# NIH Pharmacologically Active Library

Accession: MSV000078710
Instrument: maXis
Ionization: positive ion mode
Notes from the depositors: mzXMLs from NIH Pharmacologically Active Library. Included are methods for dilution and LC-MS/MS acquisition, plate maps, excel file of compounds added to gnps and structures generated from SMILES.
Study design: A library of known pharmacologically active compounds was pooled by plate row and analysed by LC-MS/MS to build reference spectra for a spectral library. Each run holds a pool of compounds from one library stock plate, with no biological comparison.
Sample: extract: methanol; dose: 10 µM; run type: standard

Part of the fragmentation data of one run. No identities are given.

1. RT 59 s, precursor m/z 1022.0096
BEGIN PEAKS
    m/z 178.0524: 36
    m/z 586.6743: 30
    m/z 634.1272: 34
    m/z 639.0736: 31
    m/z 731.6587: 34
    m/z 736.7119: 37
    m/z 757.7009: 38
    m/z 788.7922: 38
    m/z 830.1204: 29
    m/z 884.5737: 31
    m/z 938.0177: 43
    m/z 943.9940: 100
    m/z 944.9930: 76
    m/z 946.0169: 31
END PEAKS

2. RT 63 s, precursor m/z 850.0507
BEGIN PEAKS
    m/z 117.1587: 28
    m/z 153.9902: 31
    m/z 246.9202: 20
    m/z 349.9599: 20
    m/z 431.9375: 22
    m/z 495.9824: 22
    m/z 523.3484: 24
    m/z 525.6503: 24
    m/z 563.9423: 23
    m/z 580.7646: 20
    m/z 734.0081: 28
    m/z 808.0142: 100
    m/z 809.0032: 30
    m/z 809.0435: 23
END PEAKS

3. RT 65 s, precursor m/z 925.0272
BEGIN PEAKS
    m/z 299.9320: 2
    m/z 319.9429: 2
    m/z 341.9353: 2
    m/z 565.9565: 4
    m/z 566.9806: 2
    m/z 677.9768: 11
    m/z 678.9719: 3
    m/z 789.9829: 9
    m/z 790.9885: 6
    m/z 791.9872: 3
    m/z 921.8857: 3
    m/z 922.0101: 100
    m/z 922.1747: 2
    m/z 923.0135: 32
END PEAKS

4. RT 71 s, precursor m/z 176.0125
BEGIN PEAKS
    m/z 54.0246: 70
    m/z 97.9978: 82
    m/z 116.9692: 57
    m/z 120.9526: 63
    m/z 138.9551: 100
    m/z 139.9453: 70
    m/z 148.0760: 33
    m/z 156.9702: 95
    m/z 157.0281: 12
    m/z 159.1101: 62
END PEAKS

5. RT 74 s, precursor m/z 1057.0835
BEGIN PEAKS
    m/z 136.0669: 32
    m/z 140.0736: 17
    m/z 475.9541: 18
    m/z 536.8665: 14
    m/z 545.9386: 16
    m/z 645.9904: 19
    m/z 647.6254: 18
    m/z 778.3129: 17
    m/z 875.6284: 19
    m/z 925.6661: 18
    m/z 943.9910: 100
    m/z 944.1120: 16
    m/z 944.2947: 19
    m/z 944.9749: 18
END PEAKS

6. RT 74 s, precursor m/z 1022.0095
BEGIN PEAKS
    m/z 285.0591: 32
    m/z 525.5270: 25
    m/z 562.7188: 19
    m/z 827.6565: 30
    m/z 839.9900: 19
    m/z 845.9941: 22
    m/z 853.9320: 20
    m/z 856.3998: 32
    m/z 861.6031: 18
    m/z 896.6432: 22
    m/z 903.6058: 24
    m/z 943.9243: 19
    m/z 944.0038: 100
    m/z 945.0132: 22
END PEAKS

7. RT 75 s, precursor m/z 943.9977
BEGIN PEAKS
    m/z 158.8891: 27
    m/z 194.2328: 20
    m/z 442.4954: 15
    m/z 449.4094: 14
    m/z 454.9282: 16
    m/z 550.7811: 14
    m/z 715.6609: 19
    m/z 716.7209: 16
    m/z 736.7228: 15
    m/z 790.0045: 15
    m/z 808.6198: 16
    m/z 922.7739: 21
    m/z 930.4683: 15
    m/z 943.9893: 100
END PEAKS

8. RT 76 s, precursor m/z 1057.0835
BEGIN PEAKS
    m/z 136.0513: 20
    m/z 136.0741: 100
    m/z 426.2110: 23
    m/z 506.9687: 16
    m/z 663.8478: 17
    m/z 668.8931: 20
    m/z 827.8627: 15
    m/z 834.6454: 35
    m/z 924.5385: 21
    m/z 943.9873: 79
    m/z 944.2091: 18
    m/z 944.9876: 23
    m/z 946.0264: 22
    m/z 1021.9308: 18
END PEAKS

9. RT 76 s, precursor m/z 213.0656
BEGIN PEAKS
    m/z 88.0685: 40
    m/z 116.0517: 40
    m/z 116.9756: 38
    m/z 128.0630: 38
    m/z 136.0735: 44
    m/z 139.0273: 49
    m/z 146.0425: 100
    m/z 147.0316: 47
    m/z 152.0224: 40
    m/z 159.0483: 65
    m/z 166.0464: 50
    m/z 193.0606: 44
    m/z 194.0581: 43
    m/z 213.0659: 62
END PEAKS

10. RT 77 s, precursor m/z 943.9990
BEGIN PEAKS
    m/z 271.1663: 10
    m/z 271.8911: 14
    m/z 473.7121: 13
    m/z 495.3666: 13
    m/z 495.8895: 10
    m/z 512.3834: 12
    m/z 535.7559: 10
    m/z 537.0236: 14
    m/z 575.0806: 11
    m/z 657.9774: 16
    m/z 685.2534: 15
    m/z 731.7076: 10
    m/z 903.0141: 14
    m/z 943.9883: 100
END PEAKS

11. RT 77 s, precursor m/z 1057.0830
BEGIN PEAKS
    m/z 121.0686: 22
    m/z 136.0729: 34
    m/z 137.0747: 16
    m/z 543.9503: 14
    m/z 568.2519: 18
    m/z 720.7392: 17
    m/z 725.0630: 16
    m/z 738.8261: 14
    m/z 746.0769: 14
    m/z 943.7143: 15
    m/z 943.9845: 100
    m/z 944.9954: 48
    m/z 1038.9196: 15
    m/z 1039.9885: 21
END PEAKS

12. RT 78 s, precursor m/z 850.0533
BEGIN PEAKS
    m/z 251.1258: 17
    m/z 329.9839: 17
    m/z 370.9717: 18
    m/z 457.8069: 17
    m/z 483.0146: 17
    m/z 543.9689: 20
    m/z 586.9591: 21
    m/z 655.9897: 24
    m/z 675.9703: 23
    m/z 676.0367: 18
    m/z 695.0099: 20
    m/z 803.6079: 25
    m/z 808.0000: 100
    m/z 809.0370: 30
END PEAKS
